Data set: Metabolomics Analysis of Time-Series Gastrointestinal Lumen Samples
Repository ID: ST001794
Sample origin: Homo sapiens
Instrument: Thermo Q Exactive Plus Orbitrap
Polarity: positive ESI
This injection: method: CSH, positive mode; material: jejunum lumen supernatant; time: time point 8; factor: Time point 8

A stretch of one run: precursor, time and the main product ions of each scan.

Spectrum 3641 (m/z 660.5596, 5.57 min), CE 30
73.7331,772
75.6109,938
180.3974,785
285.4207,1000

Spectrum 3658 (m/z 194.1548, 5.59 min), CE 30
98.0601,10
135.0443,39
194.1547,1000

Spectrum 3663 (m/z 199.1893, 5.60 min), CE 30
74.0965,12
83.0857,6
199.1894,1000

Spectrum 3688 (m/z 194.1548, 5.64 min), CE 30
98.0602,12
135.0445,40
194.1547,1000

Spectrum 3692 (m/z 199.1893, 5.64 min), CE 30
74.0966,10
83.0857,6
199.1894,1000

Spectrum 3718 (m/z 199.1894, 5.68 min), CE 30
74.0968,12
199.1895,1000

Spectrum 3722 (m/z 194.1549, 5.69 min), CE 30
98.0604,7
135.0445,38
194.1547,1000

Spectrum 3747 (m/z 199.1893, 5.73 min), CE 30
74.0965,8
83.0858,5
199.1894,1000

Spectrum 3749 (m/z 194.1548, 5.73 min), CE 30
98.0603,10
135.0447,36
194.1546,1000

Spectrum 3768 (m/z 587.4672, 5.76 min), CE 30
164.9517,10
282.2640,11
407.2930,12
587.4665,1000

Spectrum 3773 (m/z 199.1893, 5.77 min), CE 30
74.0967,9
100.0755,5
199.1895,1000

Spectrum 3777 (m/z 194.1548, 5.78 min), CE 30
98.0603,11
135.0446,39
194.1547,1000

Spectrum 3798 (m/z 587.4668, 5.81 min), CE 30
74.9159,16
106.8510,16
200.9639,18
587.4626,1000

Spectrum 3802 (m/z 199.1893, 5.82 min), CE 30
74.0965,8
83.0857,6
84.0890,6
199.1894,1000

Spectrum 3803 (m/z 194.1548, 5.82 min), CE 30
98.0603,11
135.0445,41
194.1546,1000

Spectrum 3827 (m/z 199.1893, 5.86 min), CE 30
74.0966,10
83.0859,6
111.1176,5
199.1895,1000

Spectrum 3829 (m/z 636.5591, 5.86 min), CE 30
72.7502,696
162.6044,691
202.5461,1000
244.0530,739

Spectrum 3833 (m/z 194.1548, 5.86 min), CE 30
98.0604,9
135.0445,39
194.1547,1000

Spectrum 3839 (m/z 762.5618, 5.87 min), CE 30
88.1124,1000

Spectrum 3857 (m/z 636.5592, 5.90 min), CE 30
91.7658,752
133.5186,800
201.5911,1000

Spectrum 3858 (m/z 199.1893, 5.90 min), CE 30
74.0966,10
83.0856,5
199.1894,1000

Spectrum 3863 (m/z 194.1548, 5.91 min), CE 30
98.0603,11
135.0445,35
194.1548,1000

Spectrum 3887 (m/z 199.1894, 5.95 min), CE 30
74.0967,9
199.1895,1000

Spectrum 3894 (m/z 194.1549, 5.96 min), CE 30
98.0604,9
135.0445,36
194.1547,1000

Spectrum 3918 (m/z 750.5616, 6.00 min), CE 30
88.1124,1000

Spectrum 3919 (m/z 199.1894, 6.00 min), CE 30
74.0967,11
100.0759,6
111.1172,6
199.1895,1000

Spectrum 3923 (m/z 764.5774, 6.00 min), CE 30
102.1281,1000

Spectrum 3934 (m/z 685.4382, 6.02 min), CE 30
670.4164,6
685.4377,1000

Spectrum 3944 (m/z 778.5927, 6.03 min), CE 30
74.0966,80
116.1438,1000

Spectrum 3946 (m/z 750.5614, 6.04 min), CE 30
88.1124,1000

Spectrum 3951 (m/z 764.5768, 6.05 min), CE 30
102.1281,1000

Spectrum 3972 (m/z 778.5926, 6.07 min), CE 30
74.0966,91
116.1438,1000

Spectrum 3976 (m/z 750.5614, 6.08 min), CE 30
88.1124,1000

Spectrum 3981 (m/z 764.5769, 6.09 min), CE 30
102.1281,1000

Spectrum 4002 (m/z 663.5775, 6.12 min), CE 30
327.0793,103
383.1422,290
439.2049,561
495.2675,1000
551.3304,556
607.3934,478

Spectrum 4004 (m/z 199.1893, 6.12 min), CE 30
74.0968,11
199.1895,1000

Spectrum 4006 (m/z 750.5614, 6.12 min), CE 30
88.1124,1000

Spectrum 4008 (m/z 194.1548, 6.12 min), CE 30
84.0446,7
98.0604,13
135.0445,33
194.1547,1000

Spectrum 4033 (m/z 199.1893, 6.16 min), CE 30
74.0966,9
83.0859,6
84.0890,6
100.0760,6
199.1895,1000

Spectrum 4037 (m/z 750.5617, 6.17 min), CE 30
88.1124,1000

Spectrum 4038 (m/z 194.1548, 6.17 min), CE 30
98.0603,10
135.0447,32
194.1547,1000

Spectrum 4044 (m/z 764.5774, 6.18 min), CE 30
102.1281,1000

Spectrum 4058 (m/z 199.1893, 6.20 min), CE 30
74.0967,10
83.0857,6
199.1894,1000

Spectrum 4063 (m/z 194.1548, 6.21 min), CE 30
98.0602,11
135.0446,33
194.1547,1000

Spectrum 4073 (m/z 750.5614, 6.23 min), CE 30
88.1124,1000

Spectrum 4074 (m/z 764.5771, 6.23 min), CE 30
102.1281,1000
184.0738,51

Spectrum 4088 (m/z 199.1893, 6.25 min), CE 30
74.0966,9
111.1171,6
199.1894,1000

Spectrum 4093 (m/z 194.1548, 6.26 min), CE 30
98.0603,9
135.0446,39
194.1547,1000

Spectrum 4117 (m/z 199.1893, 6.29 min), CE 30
74.0967,12
199.1894,1000

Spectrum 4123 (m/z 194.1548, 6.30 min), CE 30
98.0603,7
135.0445,40
194.1546,1000

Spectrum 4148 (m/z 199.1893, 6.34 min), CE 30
74.0965,9
199.1894,1000
